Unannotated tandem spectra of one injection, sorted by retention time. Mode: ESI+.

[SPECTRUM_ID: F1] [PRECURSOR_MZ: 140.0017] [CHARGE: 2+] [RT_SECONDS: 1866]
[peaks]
56.965   132, 98.975   999, 116.986   806, 134.996   394, 153.007   33

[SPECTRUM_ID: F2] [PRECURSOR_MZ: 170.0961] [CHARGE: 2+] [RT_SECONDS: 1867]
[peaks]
59.061   9, 68.050   8, 70.065   16, 92.049   91, 93.057   80, 111.092   120,
170.096   999

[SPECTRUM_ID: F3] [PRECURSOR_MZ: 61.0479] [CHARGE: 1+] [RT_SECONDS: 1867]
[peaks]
61.042   178, 61.048   999

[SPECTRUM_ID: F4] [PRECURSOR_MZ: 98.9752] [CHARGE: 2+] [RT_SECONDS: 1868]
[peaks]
56.965   999, 71.049   39, 98.975   559, 116.986   446

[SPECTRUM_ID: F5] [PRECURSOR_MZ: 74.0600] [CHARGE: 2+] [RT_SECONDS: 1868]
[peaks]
56.050   194, 57.034   281, 74.060   999

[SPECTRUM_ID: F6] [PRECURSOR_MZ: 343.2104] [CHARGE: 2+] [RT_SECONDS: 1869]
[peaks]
57.070   148, 86.060   50, 111.008   56, 139.003   999, 157.013   867, 176.092   37,
246.119   44, 263.146   144

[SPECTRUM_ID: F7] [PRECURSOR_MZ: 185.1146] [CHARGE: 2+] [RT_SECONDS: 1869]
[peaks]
69.070   257, 81.070   139, 83.086   160, 93.070   189, 107.086   234, 109.101   144,
119.019   247, 120.020   634, 121.101   204, 138.030   150, 139.112   146, 143.036   147,
162.043   219, 185.115   999

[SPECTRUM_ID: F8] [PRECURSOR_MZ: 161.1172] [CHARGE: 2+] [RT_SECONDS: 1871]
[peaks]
87.044   127, 101.008   194, 105.070   47, 119.019   999, 119.085   45, 120.020   32,
133.065   119, 137.030   310, 143.035   80, 179.040   74, 179.057   33

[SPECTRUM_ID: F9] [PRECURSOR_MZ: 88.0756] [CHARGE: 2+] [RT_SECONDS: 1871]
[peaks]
56.050   13, 60.045   25, 70.065   380, 71.049   24, 71.069   17, 72.998   36,
88.076   999

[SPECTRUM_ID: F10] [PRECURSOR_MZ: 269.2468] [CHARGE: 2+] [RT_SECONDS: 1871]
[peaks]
55.055   94, 57.070   259, 69.070   250, 81.070   140, 83.086   244, 95.086   112,
97.101   194, 107.086   98, 109.101   93, 111.008   193, 121.101   125, 135.117   140,
139.003   999, 157.013   354

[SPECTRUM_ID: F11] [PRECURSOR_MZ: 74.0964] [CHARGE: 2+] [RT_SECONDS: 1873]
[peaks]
56.050   44, 57.034   68, 74.096   999

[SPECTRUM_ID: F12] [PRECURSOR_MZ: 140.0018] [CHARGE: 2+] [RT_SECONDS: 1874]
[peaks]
56.965   146, 98.975   999, 116.986   825, 134.996   498, 153.007   46

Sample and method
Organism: Mus musculus
Acquired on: Thermo Exactive Plus Orbitrap
Method: HILIC, positive mode
Genotype: wild type
Treatment: cystine starvation plus LPS
Material: bone marrow-derived macrophages
Time: 9 h
Sample: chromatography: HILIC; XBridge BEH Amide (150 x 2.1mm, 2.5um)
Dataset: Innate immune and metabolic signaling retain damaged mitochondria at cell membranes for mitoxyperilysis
